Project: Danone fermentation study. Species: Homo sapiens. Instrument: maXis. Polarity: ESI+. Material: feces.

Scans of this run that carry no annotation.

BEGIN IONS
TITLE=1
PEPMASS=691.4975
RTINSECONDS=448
98.9241 6
226.9488 8
277.2203 4
337.1033 11
338.1172 7
365.3090 5
379.2074 4
416.8682 4
488.8645 4
526.8366 4
571.3626 5
583.3683 4
688.4282 6
691.4976 100
END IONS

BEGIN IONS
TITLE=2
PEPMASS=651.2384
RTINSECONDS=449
195.1008 4
201.1244 6
337.0229 4
337.1036 100
338.1002 11
339.1166 5
429.3346 4
597.2918 4
619.3627 9
635.1371 11
647.4736 16
648.4755 15
649.4494 11
649.4918 8
END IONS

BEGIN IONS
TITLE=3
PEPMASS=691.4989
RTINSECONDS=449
152.0246 11
226.9505 15
337.0302 9
337.1028 94
386.2140 10
412.2378 8
424.8148 8
479.3357 9
587.4306 11
604.3394 8
654.3720 8
671.4729 9
686.2155 12
691.4982 100
END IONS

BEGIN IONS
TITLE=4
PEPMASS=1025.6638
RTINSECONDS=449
87.0430 5
164.9318 7
226.9536 9
320.9913 5
337.1056 7
465.2112 4
674.9800 5
848.7625 5
979.6644 8
980.6442 5
982.6987 5
1022.6763 7
1024.1302 5
1025.6553 100
END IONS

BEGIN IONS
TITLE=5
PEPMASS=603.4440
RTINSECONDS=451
81.0330 4
117.0927 9
167.1340 4
223.0560 4
245.0466 5
337.1071 6
401.2948 4
505.2918 6
509.2830 4
597.3855 12
600.3858 9
601.3660 5
601.9100 5
603.4412 100
END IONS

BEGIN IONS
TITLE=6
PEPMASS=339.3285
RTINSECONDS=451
85.1009 1
97.1027 2
125.0971 1
135.1144 1
142.9358 2
149.1324 1
154.1723 2
173.0407 1
281.2810 1
321.3246 1
323.2831 2
337.1068 100
337.2288 2
337.6885 2
END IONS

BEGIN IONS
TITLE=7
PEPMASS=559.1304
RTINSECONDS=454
184.8833 7
216.9260 18
226.9558 17
242.2942 7
301.2134 16
327.1208 9
354.9003 7
371.1047 12
438.2630 10
519.3348 9
553.3443 9
553.8469 8
557.3876 15
559.1307 100
END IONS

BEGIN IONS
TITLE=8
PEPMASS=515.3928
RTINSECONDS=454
153.1330 4
164.9305 7
189.1657 3
256.2436 3
313.2078 4
327.1923 3
347.1593 3
381.2858 3
429.2314 4
447.3200 4
512.5060 3
513.3499 13
513.3999 4
515.3900 100
END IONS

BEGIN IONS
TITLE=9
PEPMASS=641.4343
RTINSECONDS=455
117.0840 4
151.0036 4
186.1228 3
216.9241 4
244.1698 8
286.9539 3
325.1949 4
365.1417 5
474.0975 3
520.3328 3
619.4133 3
638.9694 4
639.4703 7
641.4350 100
END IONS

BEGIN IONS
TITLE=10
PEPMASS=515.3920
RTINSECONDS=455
149.1315 3
173.0844 4
186.9065 4
226.9499 5
299.2009 4
337.1005 5
419.2073 4
444.7908 4
471.3658 4
482.2667 3
509.8278 3
513.3508 9
513.3905 5
515.3895 100
END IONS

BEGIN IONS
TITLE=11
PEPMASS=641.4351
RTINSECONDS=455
99.1169 2
117.0895 5
175.1328 4
176.1336 2
186.1225 5
200.1247 3
215.1392 3
273.1829 2
608.3843 2
621.4144 3
630.9578 2
631.4531 4
639.4595 6
641.4366 100
END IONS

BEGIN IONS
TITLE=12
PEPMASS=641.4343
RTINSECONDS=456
101.0962 2
117.0894 4
158.9592 2
215.1439 2
273.1861 2
337.1276 2
371.2421 3
437.1876 2
575.8286 2
581.5397 2
631.9382 2
638.9636 5
639.4561 2
641.4369 100
END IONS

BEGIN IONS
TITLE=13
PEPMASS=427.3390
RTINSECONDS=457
95.0873 8
109.1023 7
150.1406 10
177.9732 7
204.9214 6
226.9541 11
271.2131 14
305.2832 7
307.3046 7
376.0591 7
408.6777 13
425.3280 10
425.4085 6
427.3417 100
END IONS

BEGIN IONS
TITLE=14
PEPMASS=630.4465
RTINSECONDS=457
84.9801 16
89.0599 18
117.0907 100
175.1341 29
176.1463 19
186.1294 46
233.1721 46
244.1654 26
294.8318 14
430.9055 14
597.3500 18
597.8529 37
619.3951 26
628.3985 29
END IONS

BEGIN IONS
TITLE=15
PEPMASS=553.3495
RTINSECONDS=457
81.0302 33
87.0429 27
138.9077 17
254.9041 19
404.9421 17
456.3625 18
483.3319 22
487.2856 25
493.4289 20
519.3619 20
542.3691 21
550.6300 100
550.8735 22
551.6282 31
END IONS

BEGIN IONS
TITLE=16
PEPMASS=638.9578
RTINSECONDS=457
89.0599 56
151.0658 33
175.1343 100
226.9523 42
254.9020 39
273.1847 32
304.9565 33
599.4183 35
630.9529 46
635.4252 37
636.3732 39
637.3790 41
637.4476 33
638.9494 82
END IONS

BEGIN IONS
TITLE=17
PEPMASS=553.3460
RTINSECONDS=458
87.0453 8
133.0807 6
200.1216 6
205.0911 9
228.0907 8
229.1384 6
298.3403 6
367.1279 9
487.2287 7
530.3287 6
550.6266 21
551.3806 8
551.6269 10
553.3442 100
END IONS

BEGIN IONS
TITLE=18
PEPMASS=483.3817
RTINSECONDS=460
90.9726 6
135.0813 7
153.0729 6
227.1206 6
261.1099 5
330.0018 5
417.0069 5
419.2446 6
434.3973 6
481.0333 5
481.2561 6
481.3730 31
481.4180 6
483.3853 100
END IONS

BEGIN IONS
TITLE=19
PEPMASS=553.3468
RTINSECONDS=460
80.0207 6
87.0439 5
158.9629 7
198.0862 6
215.0732 7
229.1923 5
263.2292 5
281.6982 7
347.2492 5
476.3332 6
531.3987 7
550.6258 26
551.3317 18
553.3441 100
END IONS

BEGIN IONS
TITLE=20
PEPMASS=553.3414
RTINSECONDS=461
208.1066 12
299.3413 7
393.2074 8
413.1908 9
473.3484 8
483.3917 8
527.9890 7
531.3264 8
537.3799 15
550.6306 29
551.3133 23
551.3806 14
551.6310 14
553.3416 100
END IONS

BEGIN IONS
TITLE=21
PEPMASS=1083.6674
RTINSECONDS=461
87.0439 69
140.0710 100
184.8913 71
265.0453 67
268.9378 55
337.1035 95
415.2793 55
427.0879 64
494.8453 59
538.7035 98
879.1793 57
1017.8782 62
1060.4597 74
1080.7886 71
END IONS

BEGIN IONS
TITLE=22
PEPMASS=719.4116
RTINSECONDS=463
124.0470 8
165.0589 7
175.1280 8
305.8698 12
337.1039 100
338.1023 20
351.2240 15
368.8534 9
380.2443 9
407.3377 8
525.3495 8
670.4583 10
683.5187 8
717.5112 16
END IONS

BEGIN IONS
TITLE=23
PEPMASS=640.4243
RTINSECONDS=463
117.0896 11
226.9448 10
254.8995 17
271.1613 7
337.1026 7
361.1255 9
504.8409 8
538.3550 8
556.8724 9
560.4180 8
575.3654 9
637.5035 7
637.9489 9
640.4258 100
END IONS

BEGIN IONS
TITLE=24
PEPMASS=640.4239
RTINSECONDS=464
216.9215 44
261.0264 50
279.1805 55
337.1046 44
405.2894 50
448.0363 47
593.4464 45
612.9155 62
637.3754 66
637.4361 100
637.4986 62
637.8867 47
637.9476 53
638.5381 53
END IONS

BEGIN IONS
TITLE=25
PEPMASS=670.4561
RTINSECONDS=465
117.0889 10
128.9554 5
184.8877 6
189.0085 6
293.2165 6
365.1414 6
406.7746 5
662.7183 6
666.4561 6
667.5167 6
667.9869 12
668.4977 10
668.9376 8
670.4559 100
END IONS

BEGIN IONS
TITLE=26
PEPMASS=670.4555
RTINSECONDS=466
151.0756 2
183.1461 2
186.1114 2
227.1345 2
311.2899 2
605.1477 2
641.9091 3
667.4103 2
667.4401 3
667.4966 5
667.9796 5
668.1536 2
668.4811 5
670.4579 100
END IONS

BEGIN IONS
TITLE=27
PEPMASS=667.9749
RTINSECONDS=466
99.0815 30
117.0995 40
175.1278 34
205.1567 27
226.9595 37
233.1735 26
244.1642 33
264.9277 35
331.7070 27
357.2296 33
607.3865 30
662.3266 29
662.4424 37
665.4465 100
END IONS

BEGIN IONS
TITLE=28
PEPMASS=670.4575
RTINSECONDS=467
81.0343 2
117.0906 2
155.0946 2
215.1472 2
226.9528 3
233.1721 2
244.1691 2
273.1847 2
466.9296 2
667.4777 2
667.9688 4
668.4570 2
668.4987 2
670.4576 100
END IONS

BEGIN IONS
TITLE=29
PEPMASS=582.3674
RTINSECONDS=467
87.0460 10
128.9523 5
131.0679 4
200.1209 4
226.9530 5
245.1455 5
287.1564 4
337.1148 4
531.3518 6
559.3522 6
559.8716 6
579.8853 5
580.3428 7
582.3660 100
END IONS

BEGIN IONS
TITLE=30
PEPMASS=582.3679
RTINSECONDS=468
81.0313 3
87.0442 6
203.1270 4
226.9473 3
231.1177 3
258.1651 5
357.2023 3
489.7677 4
530.4061 3
559.3569 3
579.8951 4
580.2921 5
580.3969 5
582.3681 100
END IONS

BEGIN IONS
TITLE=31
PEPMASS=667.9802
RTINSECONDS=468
115.0743 78
117.0796 52
175.1347 68
215.1523 100
233.1773 62
302.6994 51
334.2773 49
462.9511 57
514.3871 67
621.4369 54
625.0352 70
657.6951 51
661.8873 54
665.4343 56
END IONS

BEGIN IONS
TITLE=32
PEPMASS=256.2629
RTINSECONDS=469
83.0870 10
84.0813 5
97.1047 5
103.0699 5
117.9583 5
171.1357 7
225.1695 5
238.8751 5
256.2663 100
END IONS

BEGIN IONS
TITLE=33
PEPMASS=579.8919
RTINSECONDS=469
81.0298 15
87.0436 100
177.1095 14
219.1403 15
226.9509 29
245.1454 15
258.1684 33
261.1760 28
381.2875 20
545.3784 20
555.3632 19
559.8644 32
561.8342 15
578.3830 22
END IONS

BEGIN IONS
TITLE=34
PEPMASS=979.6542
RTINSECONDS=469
216.9182 10
226.9467 13
253.1303 11
254.1461 8
350.0460 9
379.0821 9
487.3253 8
550.3630 9
578.8708 11
695.5569 8
863.5479 10
922.7651 9
933.6735 8
979.6544 100
END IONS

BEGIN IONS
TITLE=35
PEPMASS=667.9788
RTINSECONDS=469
175.1331 48
244.1657 52
255.1758 45
337.1003 81
357.2577 45
389.1839 46
395.1480 40
447.2898 38
489.2552 39
597.3864 36
664.9061 40
665.4263 100
666.4388 64
667.9739 98
END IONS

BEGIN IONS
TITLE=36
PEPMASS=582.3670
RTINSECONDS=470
87.0433 5
117.0910 4
128.9524 2
175.1329 2
258.1614 2
291.2357 2
308.8005 2
417.2686 2
432.3863 2
559.3740 2
579.4620 3
579.8941 4
580.4976 2
582.3681 100
END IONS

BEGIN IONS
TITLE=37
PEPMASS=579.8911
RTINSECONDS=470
87.0444 100
126.9742 32
142.1636 30
158.9611 32
226.1180 70
229.1386 67
265.0989 35
377.2564 31
379.9992 33
385.2425 31
479.2440 32
559.8474 32
577.3829 96
579.8829 63
END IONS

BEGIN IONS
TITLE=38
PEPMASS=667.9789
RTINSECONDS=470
119.0703 43
158.9759 47
175.1309 84
178.9606 41
226.9542 87
244.1664 91
271.1565 44
323.1959 46
333.2009 51
505.3378 56
530.9186 47
665.3908 53
665.4656 69
667.9736 100
END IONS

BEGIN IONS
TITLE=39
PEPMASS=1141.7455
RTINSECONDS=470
87.0433 10
203.1267 7
223.0234 6
656.3158 10
659.3010 7
842.8339 7
845.0840 8
1049.7251 6
1095.7356 7
1096.6978 12
1096.7640 10
1109.7560 8
1111.7469 6
1141.7545 100
END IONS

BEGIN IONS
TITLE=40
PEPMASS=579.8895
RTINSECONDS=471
161.0945 29
200.1219 44
239.0871 35
258.1660 100
287.6932 31
348.8303 28
357.0468 28
399.9553 30
549.2941 39
559.2621 29
559.3578 52
560.3204 29
578.3793 42
579.8942 37
END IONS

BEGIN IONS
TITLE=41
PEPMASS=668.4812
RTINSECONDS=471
81.0160 52
87.0446 56
107.1014 52
117.0958 79
186.1247 100
215.1425 63
216.9241 55
226.9513 94
365.1497 53
415.2390 87
505.3343 53
650.4724 73
659.8230 55
665.4304 95
END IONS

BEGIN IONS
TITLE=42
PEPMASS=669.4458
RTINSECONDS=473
158.9683 26
186.1266 30
226.9434 31
273.1811 25
311.3001 28
388.2802 35
400.8548 44
401.2920 38
446.8444 28
505.3366 35
665.4180 27
666.4359 27
667.4973 30
669.4481 100
END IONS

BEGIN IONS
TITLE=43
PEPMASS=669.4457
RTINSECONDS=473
157.1225 65
226.9469 71
274.1926 47
312.3075 49
337.0965 100
389.2787 52
404.9148 47
462.8551 52
496.8833 51
572.9041 53
650.4614 69
665.4698 71
667.4692 60
667.5073 48
END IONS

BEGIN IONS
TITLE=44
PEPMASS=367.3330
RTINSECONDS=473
105.0376 5
105.0692 3
107.0865 4
111.0809 4
148.1207 3
160.1169 4
164.9311 5
186.9147 4
204.9236 3
215.8572 3
216.1872 3
305.2855 4
365.0914 9
365.1351 100
END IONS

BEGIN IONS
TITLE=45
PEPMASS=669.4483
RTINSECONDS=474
90.9790 10
135.1107 10
186.1206 11
224.9817 10
241.1586 9
302.2037 8
337.1059 10
447.3097 8
460.2537 8
553.4464 8
666.4365 18
667.4484 19
667.6636 8
669.4468 100
END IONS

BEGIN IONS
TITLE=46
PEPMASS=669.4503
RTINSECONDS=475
80.9509 11
90.9789 14
140.0678 9
207.0080 12
243.1492 11
252.8746 10
294.9391 12
313.3091 12
468.9142 10
490.9294 9
532.8395 12
666.5067 13
667.5152 10
669.4559 100
END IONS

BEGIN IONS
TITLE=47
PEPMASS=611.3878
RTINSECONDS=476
87.0465 16
113.0955 9
186.9127 10
189.0065 10
200.9536 17
256.1658 10
283.0647 9
294.8819 11
337.1041 10
361.8588 9
588.8923 9
608.9085 16
609.4149 10
611.3877 100
END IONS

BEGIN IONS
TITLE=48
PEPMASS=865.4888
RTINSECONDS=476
84.9559 9
184.8867 12
226.9492 24
254.9009 15
337.0608 18
337.1061 100
338.1069 31
339.1085 10
403.2972 12
625.7403 9
705.4911 10
862.6006 12
862.6506 11
863.5199 91
END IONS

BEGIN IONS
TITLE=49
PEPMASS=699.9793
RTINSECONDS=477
117.0889 8
175.1366 6
252.8701 7
302.7100 5
305.1541 6
337.1079 20
430.9189 18
506.3659 7
540.4623 7
663.8816 5
695.8220 6
697.4890 6
697.9662 5
699.9802 100
END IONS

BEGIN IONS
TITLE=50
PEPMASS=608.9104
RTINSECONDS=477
87.0452 100
89.0675 22
185.8980 21
200.1227 23
200.9508 35
203.1242 50
214.8904 21
226.9581 38
260.9801 21
316.2068 21
540.8956 23
589.3908 25
607.3046 21
608.9100 32
END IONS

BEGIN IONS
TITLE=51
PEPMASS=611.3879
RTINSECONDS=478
87.0446 5
121.1037 3
158.9649 3
203.1188 3
261.1729 3
337.1032 4
338.1146 3
472.9022 3
576.5068 3
588.3715 3
588.8860 4
608.9065 10
609.4456 6
611.3871 100
END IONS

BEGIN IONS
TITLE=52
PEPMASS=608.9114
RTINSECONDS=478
81.0327 39
87.0436 100
128.0544 26
203.1283 40
226.9232 32
226.9589 29
229.1369 28
241.0958 32
275.1703 28
337.1070 38
417.2368 40
472.9102 32
591.0472 26
608.9119 72
END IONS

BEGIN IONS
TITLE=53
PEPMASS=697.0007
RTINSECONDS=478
90.9779 51
117.0938 64
187.1380 48
200.9502 55
226.9483 76
233.1743 72
234.1762 47
337.1053 100
338.1016 47
389.2499 52
426.7908 38
684.0331 39
688.9996 39
696.9929 80
END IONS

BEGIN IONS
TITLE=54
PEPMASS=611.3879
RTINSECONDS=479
87.0433 10
88.0458 3
198.0945 2
200.9485 3
229.1286 2
284.1719 3
366.1550 2
459.2440 2
549.8175 2
588.8981 2
608.9061 5
609.3247 3
609.4114 7
611.3883 100
END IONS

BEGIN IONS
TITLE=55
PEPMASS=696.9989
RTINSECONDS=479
117.0820 28
158.9645 29
175.1292 38
186.1216 50
226.9536 56
302.2119 28
336.9371 28
337.1031 100
488.3657 28
494.0501 35
647.4391 30
688.9760 34
689.0101 31
693.4523 33
END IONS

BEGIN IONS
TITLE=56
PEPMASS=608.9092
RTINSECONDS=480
87.0439 100
190.9656 16
200.1154 19
200.9503 31
229.1408 15
261.1711 16
293.1733 18
336.9266 24
337.0981 41
362.9193 15
366.2349 16
594.2790 16
607.4000 22
608.9026 79
END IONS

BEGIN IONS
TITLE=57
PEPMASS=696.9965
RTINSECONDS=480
117.0900 83
175.1310 83
186.1232 38
215.1481 100
233.1712 58
244.1635 40
337.1067 51
340.2388 50
540.8111 38
563.3979 34
621.4312 42
693.4528 34
695.4830 66
696.9990 93
END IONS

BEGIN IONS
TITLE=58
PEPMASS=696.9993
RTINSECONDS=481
117.0919 86
150.9709 29
158.9626 27
184.8091 34
186.1241 70
273.1856 40
273.6996 39
422.8928 38
586.6033 27
663.9677 33
688.4780 42
688.9766 34
694.4582 29
696.9962 100
END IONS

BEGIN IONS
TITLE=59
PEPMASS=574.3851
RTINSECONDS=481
87.0446 5
184.9005 4
186.9116 7
439.8737 5
458.8638 4
468.9022 5
471.3315 4
558.0304 7
563.9003 5
571.3909 10
571.8513 7
572.2635 5
572.3559 6
574.3925 100
END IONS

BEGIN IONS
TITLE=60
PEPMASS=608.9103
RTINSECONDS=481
81.0315 100
87.0434 69
139.0597 46
198.9858 51
200.9587 41
226.9460 69
287.6909 60
316.1443 41
337.0245 43
355.9199 63
481.3677 54
545.5446 51
606.3859 59
608.9193 54
END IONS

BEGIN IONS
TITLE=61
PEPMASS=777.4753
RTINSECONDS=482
137.1323 9
216.9237 14
226.9516 15
255.0671 11
337.0698 15
337.1023 100
338.1095 17
524.2548 10
572.7709 14
641.4033 10
731.8755 11
773.5610 25
775.4756 52
775.5394 20
END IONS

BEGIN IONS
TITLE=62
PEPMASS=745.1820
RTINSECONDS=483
200.9547 36
216.9229 21
226.9528 28
248.1660 18
252.8787 17
389.2488 20
401.3575 16
409.2793 18
496.3202 16
629.4663 16
725.8432 21
741.4863 16
743.5320 38
745.1853 100
END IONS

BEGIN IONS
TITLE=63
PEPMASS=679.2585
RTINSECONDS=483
87.0430 10
99.0803 8
101.0555 7
175.1376 13
200.9515 28
233.1765 15
249.1493 9
309.2019 11
337.1006 87
365.1370 100
366.1374 10
371.2504 8
397.9316 8
677.4100 43
END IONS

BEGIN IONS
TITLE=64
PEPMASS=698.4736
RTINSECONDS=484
90.9771 22
158.9655 16
175.1373 13
215.1363 24
226.9515 42
302.2061 21
331.2412 13
337.1030 31
338.1029 17
385.2393 14
695.4881 17
695.5407 14
696.4965 22
698.4636 100
END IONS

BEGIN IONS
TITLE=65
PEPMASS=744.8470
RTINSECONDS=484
184.8880 11
226.9474 17
329.2015 11
383.9508 20
403.0646 13
421.9598 17
430.9153 12
438.2855 14
539.8682 12
542.7713 12
721.5711 14
742.5046 14
743.1868 11
744.8466 100
END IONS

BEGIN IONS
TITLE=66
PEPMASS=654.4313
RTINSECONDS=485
90.9752 4
158.9632 4
173.1184 4
226.9511 9
252.8784 6
337.1028 100
337.1417 4
338.0580 4
338.1059 28
370.7573 4
400.9220 4
485.3522 4
631.0362 4
652.4654 5
END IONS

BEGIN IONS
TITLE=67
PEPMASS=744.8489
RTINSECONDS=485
85.1039 14
99.0779 16
108.0874 17
268.9382 14
285.8523 15
289.1451 15
383.2712 18
496.3335 17
496.8432 23
563.3651 15
689.4582 15
742.8034 15
743.1758 23
744.8438 100
END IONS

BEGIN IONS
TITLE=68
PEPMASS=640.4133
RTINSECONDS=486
87.0452 12
158.9615 6
200.9480 7
226.9552 10
258.1653 7
325.1979 11
337.1017 10
365.1391 9
425.3180 10
611.9087 9
637.3856 18
637.4382 12
638.4516 8
640.4072 100
END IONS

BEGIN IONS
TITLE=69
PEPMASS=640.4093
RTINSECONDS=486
87.0445 10
184.8889 3
186.9077 3
258.1599 3
316.1672 3
325.1921 3
337.0995 3
365.1243 3
374.2315 3
385.2224 3
619.0914 3
637.3680 3
637.9329 12
640.4106 100
END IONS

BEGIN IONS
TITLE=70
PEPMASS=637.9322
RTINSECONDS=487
87.0434 87
186.1185 36
203.1225 42
226.9518 100
242.8477 40
283.2634 100
293.7209 35
325.1990 35
329.2401 84
617.4113 46
635.1494 93
635.3115 36
635.4429 99
637.9390 58
END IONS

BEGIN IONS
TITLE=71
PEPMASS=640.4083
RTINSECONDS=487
81.0945 2
87.0441 19
229.1438 5
258.1668 3
284.1733 2
285.1792 2
311.2997 2
337.1048 3
617.4033 3
637.3676 3
637.4062 5
637.9379 9
638.4349 11
640.4106 100
END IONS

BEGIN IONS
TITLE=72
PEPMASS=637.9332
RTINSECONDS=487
87.0456 49
158.9656 16
184.8904 18
203.1251 18
226.9512 26
229.1258 16
261.1724 18
287.6826 19
316.2183 22
329.2426 18
430.9095 20
617.4069 31
617.9305 22
637.9327 100
END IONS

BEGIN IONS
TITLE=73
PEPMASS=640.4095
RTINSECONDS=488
87.0289 2
87.0451 8
88.0516 2
145.0842 2
168.0755 2
200.1219 2
203.1287 3
311.2945 2
325.2090 3
617.3998 4
617.9193 2
637.9293 7
638.4291 5
640.4099 100
END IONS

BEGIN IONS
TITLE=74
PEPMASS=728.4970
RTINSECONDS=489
81.0290 2
101.0963 2
117.0885 3
175.1300 2
215.1405 2
592.7934 2
700.9110 2
724.6048 4
725.5134 3
725.8541 2
726.0065 6
726.1680 2
726.5182 4
728.4978 100
END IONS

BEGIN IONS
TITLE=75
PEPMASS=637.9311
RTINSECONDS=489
87.0430 100
158.9631 20
184.8868 23
226.9487 51
229.1411 28
255.1662 11
296.8483 13
431.9318 13
487.3274 16
617.4112 42
617.9085 14
634.8186 11
635.5153 14
637.9308 50
END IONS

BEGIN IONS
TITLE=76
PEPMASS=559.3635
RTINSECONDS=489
90.9766 70
158.1218 61
158.9611 76
175.1332 100
198.9564 74
284.8296 65
313.3086 61
505.2893 91
515.3130 74
536.3638 87
536.8601 74
539.4702 80
556.4283 78
557.2883 74
END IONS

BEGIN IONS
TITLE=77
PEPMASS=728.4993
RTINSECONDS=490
117.0920 3
175.1313 2
186.1218 3
226.9542 2
337.1090 2
429.2786 2
685.4338 1
717.5120 3
718.0101 1
725.5048 4
725.8376 3
726.0292 5
726.5200 4
728.4999 100
END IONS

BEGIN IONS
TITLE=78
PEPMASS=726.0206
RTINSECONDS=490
99.0825 44
117.0919 85
175.1365 62
184.8897 54
186.1285 47
226.9492 49
233.1729 52
244.1689 54
313.2031 67
337.1045 70
657.5334 54
718.0161 42
723.6127 43
726.0187 100
END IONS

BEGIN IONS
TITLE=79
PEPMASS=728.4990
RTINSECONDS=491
81.0310 1
117.0894 4
175.1350 2
186.1229 1
244.1697 2
273.1891 1
313.2013 1
447.3055 1
717.5012 1
725.4905 3
725.8356 2
726.0295 7
726.5190 9
728.4979 100
END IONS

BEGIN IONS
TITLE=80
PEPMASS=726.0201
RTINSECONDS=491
87.0434 38
117.0902 74
175.1338 58
184.8891 55
215.1468 50
233.1754 31
252.8784 41
320.8635 31
321.8825 26
331.7332 47
563.8891 35
723.4811 30
723.6096 96
726.0233 100
END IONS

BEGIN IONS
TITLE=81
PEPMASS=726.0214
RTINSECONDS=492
108.0869 42
175.1350 76
186.1241 41
226.9526 55
337.1010 62
361.2621 36
365.1334 36
389.2484 48
718.5125 61
722.5830 41
723.4590 38
723.6063 39
724.4629 48
726.0136 100
END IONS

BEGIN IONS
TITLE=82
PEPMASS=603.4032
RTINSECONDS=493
87.0443 4
90.9752 6
158.9578 4
184.8921 5
195.0382 4
199.0944 4
337.0980 5
365.1304 5
475.3266 4
546.3712 4
595.4664 5
600.4308 4
601.4395 6
603.4108 100
END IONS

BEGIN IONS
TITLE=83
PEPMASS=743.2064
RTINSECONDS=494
90.9770 50
115.0751 57
175.1402 45
200.9521 100
215.1438 60
325.2213 40
338.1059 45
343.2085 39
389.2501 41
390.2651 42
469.9363 39
563.3649 83
670.4519 41
690.4902 39
END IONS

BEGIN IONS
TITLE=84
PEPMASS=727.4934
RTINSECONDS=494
81.0302 8
117.0902 8
175.1417 10
215.1477 17
226.9489 13
233.1746 10
244.1663 9
717.5030 9
724.3900 10
724.4832 12
725.1602 11
725.5275 19
725.8375 10
727.4902 100
END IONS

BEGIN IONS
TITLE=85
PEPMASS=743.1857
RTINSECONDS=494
115.0395 58
165.9268 63
175.1336 66
267.1760 56
305.8779 81
311.7531 79
331.2238 73
402.9391 76
467.3015 100
472.8931 63
505.3430 61
576.8923 69
729.9141 58
743.1964 71
END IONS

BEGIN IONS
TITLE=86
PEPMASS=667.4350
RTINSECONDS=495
87.0442 22
158.9639 14
226.9479 18
229.1445 10
362.9232 10
599.4275 100
600.4290 44
601.4351 11
619.6848 9
621.3972 14
622.4056 14
646.4208 13
664.4707 12
665.4885 11
END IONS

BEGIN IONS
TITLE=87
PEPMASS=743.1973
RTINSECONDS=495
117.0921 46
158.9686 27
175.1329 43
260.2318 21
267.1813 28
351.2140 21
447.3054 22
487.3227 28
599.4178 100
679.4539 22
737.5168 37
738.5356 21
741.5048 22
743.1945 65
END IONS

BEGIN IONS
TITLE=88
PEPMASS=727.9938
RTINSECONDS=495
90.9790 6
99.0832 7
175.1297 10
213.1057 7
337.1040 18
389.2452 6
447.3066 7
599.4282 7
685.4766 7
725.1740 10
725.4575 7
725.5010 26
726.0203 7
727.9943 100
END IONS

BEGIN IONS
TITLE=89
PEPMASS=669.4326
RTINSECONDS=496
87.0433 7
90.9753 3
200.1265 3
203.1290 3
226.9528 3
287.1796 2
599.4330 18
600.4332 9
621.4087 4
646.4299 2
646.9349 2
666.9501 6
667.4575 9
669.4300 100
END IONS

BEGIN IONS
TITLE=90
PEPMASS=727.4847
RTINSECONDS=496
117.0899 16
175.1357 11
184.8891 14
226.9565 14
244.1601 8
599.4277 10
600.4262 10
706.1702 9
722.1491 12
724.4294 10
724.4590 11
725.4610 9
725.8287 16
727.4858 100
END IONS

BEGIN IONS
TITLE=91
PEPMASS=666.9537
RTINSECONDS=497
82.0746 16
87.0451 63
90.9757 19
100.0820 20
158.9647 20
168.0746 20
226.9517 17
316.2004 17
341.1898 31
599.4285 100
600.4313 27
601.4489 18
663.4431 47
664.4506 34
END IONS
